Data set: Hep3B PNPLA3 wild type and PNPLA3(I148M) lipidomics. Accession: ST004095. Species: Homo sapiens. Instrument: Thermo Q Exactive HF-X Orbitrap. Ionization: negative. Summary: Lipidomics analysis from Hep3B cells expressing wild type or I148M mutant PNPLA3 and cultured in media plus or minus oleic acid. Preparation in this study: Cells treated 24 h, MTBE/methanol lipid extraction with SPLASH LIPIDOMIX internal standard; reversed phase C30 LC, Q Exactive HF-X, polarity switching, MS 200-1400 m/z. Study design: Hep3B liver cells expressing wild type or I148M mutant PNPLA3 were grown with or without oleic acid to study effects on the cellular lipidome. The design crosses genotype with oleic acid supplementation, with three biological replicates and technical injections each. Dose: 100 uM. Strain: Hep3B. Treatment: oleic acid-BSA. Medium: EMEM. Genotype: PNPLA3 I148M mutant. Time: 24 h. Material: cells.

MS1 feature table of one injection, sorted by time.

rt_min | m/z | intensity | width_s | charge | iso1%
11.24 | 711.4963 | 1.6e5 | 10 | - | -
11.25 | 1568.0842 | 1.8e5 | 12 | - | -
11.28 | 1669.1264 | 2.9e5 | 9 | 1 | 71
11.30 | 1601.0627 | 3.3e5 | 14 | 1 | 96
11.30 | 689.5610 | 2.7e5 | 9 | - | -
11.30 | 795.9759 | 1.9e5 | 17 | - | -
11.30 | 814.5376 | 1.7e5 | 4 | - | -
11.30 | 744.3939 | 1.2e5 | 3 | - | -
11.31 | 1546.0844 | 2.8e5 | 9 | 1 | 66
11.31 | 1592.0883 | 2.7e5 | 7 | - | -
11.31 | 802.1304 | 2.2e5 | 7 | - | -
11.31 | 868.4657 | 2.2e5 | 5 | - | -
11.31 | 200.6450 | 1.8e5 | 16 | - | -
11.32 | 1478.0226 | 2.8e5 | 5 | 1 | 122
11.32 | 738.8695 | 1.7e5 | 4 | - | -
11.32 | 200.6402 | 1.6e5 | 19 | - | -
11.34 | 1518.0729 | 2.7e5 | 8 | 1 | 96
11.34 | 473.2823 | 1.5e5 | 6 | - | -
11.35 | 732.6943 | 1.7e5 | 7 | - | -
11.40 | 1617.0927 | 3.6e5 | 8 | 1 | 92
11.40 | 221.3937 | 3.4e5 | 6 | - | -
11.40 | 747.6155 | 2.9e5 | 25 | - | -
11.40 | 701.5847 | 2.2e5 | 14 | - | -
11.40 | 1675.0819 | 2.1e5 | 7 | - | -
11.40 | 302.8320 | 2.0e5 | 10 | - | -
11.41 | 1015.5087 | 3.3e5 | 6 | - | -
11.41 | 894.2960 | 3.0e5 | 6 | - | -
11.41 | 887.0370 | 2.7e5 | 5 | - | -
11.41 | 878.9105 | 2.7e5 | 4 | - | -
11.41 | 221.6383 | 2.5e5 | 5 | - | -
11.41 | 221.6440 | 2.0e5 | 5 | - | -
11.41 | 481.3322 | 1.9e5 | 29 | - | -
11.43 | 759.3919 | 2.0e5 | 4 | - | -
11.43 | 731.6226 | 1.7e5 | 30 | - | -
11.44 | 232.9314 | 2.9e5 | 7 | - | -
11.44 | 1514.0490 | 2.3e5 | 6 | - | -
11.44 | 766.5722 | 2.2e5 | 6 | - | -
11.44 | 325.1842 | 2.1e5 | 11 | - | -
11.44 | 848.5448 | 1.9e5 | 11 | - | -
11.44 | 453.4314 | 1.8e5 | 65 | - | -
11.45 | 311.1687 | 3.4e5 | 22 | - | -
11.45 | 894.4820 | 2.7e5 | 12 | - | -
11.45 | 1481.0400 | 2.5e5 | 4 | - | -
11.48 | 299.9191 | 2.3e5 | 5 | - | -
11.48 | 1556.0698 | 2.0e5 | 7 | 1 | 87
11.48 | 214.1346 | 1.6e5 | 63 | - | -
11.48 | 222.8779 | 1.5e5 | 15 | - | -
11.48 | 855.5174 | 1.2e5 | 14 | - | -
11.50 | 1544.0895 | 2.6e5 | 7 | 1 | 91
11.50 | 226.9782 | 2.2e5 | 4 | - | -
11.50 | 900.4976 | 1.4e5 | 7 | - | -
11.51 | 1586.1360 | 1.7e5 | 7 | 1 | 100
11.51 | 1561.1246 | 1.6e5 | 11 | - | -
11.51 | 792.9986 | 1.2e5 | 6 | - | -
11.51 | 735.5025 | 1.2e5 | 11 | - | -
11.53 | 1473.0728 | 1.5e5 | 10 | - | -
11.53 | 932.5181 | 1.1e5 | 5 | - | -
11.53 | 814.5619 | 1.0e5 | 13 | - | -
11.54 | 854.5153 | 2.3e5 | 12 | - | -
11.54 | 1570.1041 | 2.2e5 | 9 | 1 | 87
11.54 | 775.5989 | 1.5e5 | 11 | - | -
11.54 | 835.5712 | 1.4e5 | 9 | - | -
11.54 | 1502.0412 | 1.3e5 | 8 | - | -
11.54 | 845.5338 | 9.9e4 | 15 | - | -
11.54 | 828.1216 | 6.8e4 | 9 | - | -
11.56 | 1566.0695 | 1.0e5 | 5 | - | -
11.57 | 850.4838 | 1.1e5 | 10 | - | -
11.57 | 861.5916 | 9.8e4 | 15 | - | -
11.57 | 829.0113 | 8.1e4 | 12 | - | -
11.59 | 769.5629 | 2.6e5 | 17 | 1 | 29
11.59 | 844.5322 | 1.7e5 | 21 | - | -
11.59 | 849.5501 | 1.6e5 | 15 | - | -
11.59 | 814.5395 | 1.5e5 | 10 | - | -
11.59 | 856.5137 | 8.1e4 | 11 | - | -
11.59 | 407.1685 | 7.8e4 | 10 | - | -
11.60 | 594.5108 | 1.3e5 | 7 | - | -
11.60 | 958.5339 | 1.0e5 | 11 | - | -
11.60 | 964.5514 | 1.0e5 | 10 | - | -
11.60 | 1600.0678 | 8.2e4 | 7 | - | -
11.62 | 1594.1036 | 1.7e5 | 9 | 1 | 75
11.62 | 1569.0908 | 1.2e5 | 9 | - | -
11.62 | 734.6888 | 9.5e4 | 7 | - | -
11.62 | 662.4979 | 9.3e4 | 9 | - | -
11.63 | 870.4826 | 2.0e5 | 16 | 1 | 51
11.63 | 876.4999 | 1.8e5 | 13 | 1 | 65
11.63 | 439.4157 | 1.8e5 | 63 | - | -
11.63 | 860.5858 | 1.8e5 | 16 | - | -
11.63 | 841.5230 | 1.7e5 | 8 | 1 | 58
11.63 | 878.5149 | 1.7e5 | 10 | - | -
11.63 | 763.5977 | 1.6e5 | 15 | - | -
11.63 | 859.5879 | 1.1e5 | 9 | - | -
11.63 | 824.4860 | 9.9e4 | 12 | - | -
11.63 | 482.3354 | 7.5e4 | 13 | - | -
11.63 | 241.9960 | 7.1e4 | 6 | - | -
11.63 | 227.0922 | 5.3e4 | 5 | - | -
11.65 | 1552.0556 | 2.2e5 | 8 | - | -
11.65 | 1482.0520 | 1.1e5 | 5 | 1 | 100
11.65 | 1593.0901 | 8.9e4 | 7 | - | -
11.65 | 329.0329 | 7.5e4 | 10 | - | -
11.65 | 474.2856 | 5.1e4 | 11 | - | -
11.66 | 1554.0646 | 1.0e5 | 3 | - | -
11.66 | 1574.0388 | 8.0e4 | 5 | - | -
11.66 | 831.6474 | 7.6e4 | 32 | - | -
11.66 | 812.5789 | 7.5e4 | 9 | - | -
11.66 | 784.5054 | 6.6e4 | 11 | - | -
11.67 | 777.6340 | 2.8e5 | 58 | - | -
11.67 | 800.5456 | 1.6e5 | 21 | - | -
11.67 | 1528.0545 | 1.0e5 | 11 | 1 | 98
11.67 | 715.6120 | 9.4e4 | 22 | - | -
11.67 | 339.1999 | 9.1e4 | 18 | - | -
11.67 | 1531.0843 | 7.1e4 | 7 | 1 | 74
11.67 | 1576.0494 | 6.7e4 | 5 | - | -
11.67 | 872.5546 | 5.7e4 | 5 | - | -
11.67 | 202.6325 | 4.4e4 | 8 | - | -
11.69 | 864.5773 | 2.1e5 | 16 | 1 | 58
11.69 | 735.5818 | 2.1e5 | 18 | - | -
11.69 | 859.5314 | 1.3e5 | 4 | - | -
11.69 | 244.9853 | 1.3e5 | 57 | - | -
11.69 | 1506.0595 | 7.6e4 | 7 | - | -
11.69 | 397.3688 | 7.0e4 | 55 | - | -
11.69 | 221.1545 | 6.9e4 | 17 | - | -
11.69 | 748.6172 | 6.2e4 | 12 | - | -
11.71 | 815.5055 | 9.4e4 | 8 | - | -
11.71 | 814.5018 | 9.2e4 | 8 | - | -
11.71 | 313.2386 | 6.6e4 | 45 | - | -
11.72 | 1494.1321 | 8.0e4 | 4 | - | -
11.73 | 726.5085 | 1.7e5 | 9 | 1 | 54
11.73 | 236.1051 | 7.9e4 | 16 | - | -
11.73 | 877.5803 | 5.1e4 | 5 | - | -
11.76 | 1563.1312 | 1.3e5 | 8 | 1 | 64
11.76 | 734.5353 | 1.2e5 | 12 | 1 | 50
11.76 | 1539.1321 | 8.0e4 | 11 | - | -
11.76 | 1529.1471 | 7.5e4 | 6 | 1 | 96
11.76 | 1517.1431 | 7.0e4 | 11 | 1 | 80
11.76 | 1513.1170 | 6.1e4 | 6 | - | -
11.78 | 801.6156 | 1.4e5 | 12 | - | -
11.78 | 1582.1850 | 1.0e5 | 16 | - | -
11.78 | 904.5351 | 6.9e4 | 13 | - | -
11.78 | 799.0097 | 6.0e4 | 5 | - | -
11.79 | 927.5627 | 1.6e5 | 13 | - | -
11.79 | 934.5831 | 1.3e5 | 15 | - | -
11.79 | 797.1822 | 1.3e5 | 9 | 1 | 58
11.79 | 1552.2163 | 1.1e5 | 8 | - | -
11.79 | 344.9791 | 8.5e4 | 29 | - | -
11.79 | 787.5707 | 8.0e4 | 15 | - | -
11.79 | 1556.1684 | 7.8e4 | 10 | - | -
11.79 | 1589.1506 | 7.5e4 | 7 | - | -
11.79 | 911.5842 | 7.3e4 | 11 | - | -
11.81 | 705.5273 | 7.4e4 | 11 | - | -
11.81 | 758.5804 | 6.2e4 | 3 | - | -
11.81 | 796.5556 | 5.8e4 | 11 | - | -
11.82 | 799.6564 | 5.5e4 | 9 | - | -
11.82 | 933.5291 | 4.6e4 | 7 | - | -
11.84 | 738.5875 | 3.4e5 | 11 | 1 | 26
11.84 | 1550.2114 | 2.5e5 | 10 | 1 | 97
11.84 | 933.5793 | 2.4e5 | 13 | - | -
11.84 | 1543.1640 | 1.9e5 | 11 | 1 | 69
11.84 | 791.0819 | 1.5e5 | 5 | - | -
11.84 | 804.2091 | 1.4e5 | 5 | - | -
11.84 | 1581.1806 | 1.3e5 | 11 | - | -
11.84 | 795.5904 | 1.2e5 | 17 | - | -
11.84 | 1555.1656 | 9.8e4 | 11 | - | -
11.84 | 1583.1897 | 7.7e4 | 8 | - | -
11.84 | 995.5499 | 7.5e4 | 11 | - | -
11.84 | 223.0281 | 6.7e4 | 15 | - | -
11.84 | 1618.1983 | 6.6e4 | 8 | - | -
11.84 | 920.5659 | 6.2e4 | 17 | - | -
11.84 | 792.0698 | 6.1e4 | 9 | - | -
11.84 | 797.0811 | 5.8e4 | 6 | - | -
11.84 | 784.1228 | 5.5e4 | 8 | - | -
11.84 | 210.9687 | 4.9e4 | 17 | - | -
11.84 | 1611.1457 | 4.9e4 | 7 | - | -
11.84 | 790.1508 | 4.8e4 | 4 | - | -
11.84 | 732.5477 | 4.1e4 | 9 | - | -
11.85 | 797.5183 | 1.8e5 | 11 | - | -
11.85 | 928.5662 | 1.2e5 | 12 | - | -
11.85 | 689.4960 | 1.1e5 | 6 | - | -
11.85 | 1001.5664 | 1.0e5 | 13 | - | -
11.85 | 904.6078 | 9.1e4 | 16 | 1 | 63
11.85 | 221.8784 | 5.5e4 | 5 | - | -
11.85 | 239.0595 | 5.0e4 | 10 | - | -
11.87 | 824.5452 | 3.0e5 | 16 | 1 | 57
11.87 | 676.4926 | 1.2e5 | 9 | 1 | 52
11.87 | 926.5357 | 1.0e5 | 11 | - | -
11.87 | 226.9657 | 6.6e4 | 34 | - | -
11.87 | 219.8783 | 6.1e4 | 46 | - | -
11.87 | 852.5290 | 5.6e4 | 9 | - | -
11.87 | 239.0924 | 5.5e4 | 31 | - | -
11.88 | 650.4978 | 3.4e5 | 6 | 1 | 28
11.88 | 582.5103 | 3.2e5 | 7 | 1 | 44
11.88 | 899.5662 | 1.8e5 | 7 | 1 | 45
11.88 | 1545.1728 | 7.1e4 | 11 | - | -
11.88 | 780.5377 | 4.8e4 | 11 | - | -
11.90 | 1574.1350 | 7.2e4 | 9 | - | -
11.90 | 965.5541 | 3.8e4 | 9 | - | -
11.91 | 727.6006 | 4.9e4 | 10 | - | -
11.92 | 708.5464 | 2.4e5 | 7 | - | -
11.92 | 1100.2727 | 1.0e5 | 12 | 1 | 93
11.92 | 845.5324 | 6.5e4 | 7 | - | -
11.92 | 958.5353 | 4.9e4 | 12 | - | -
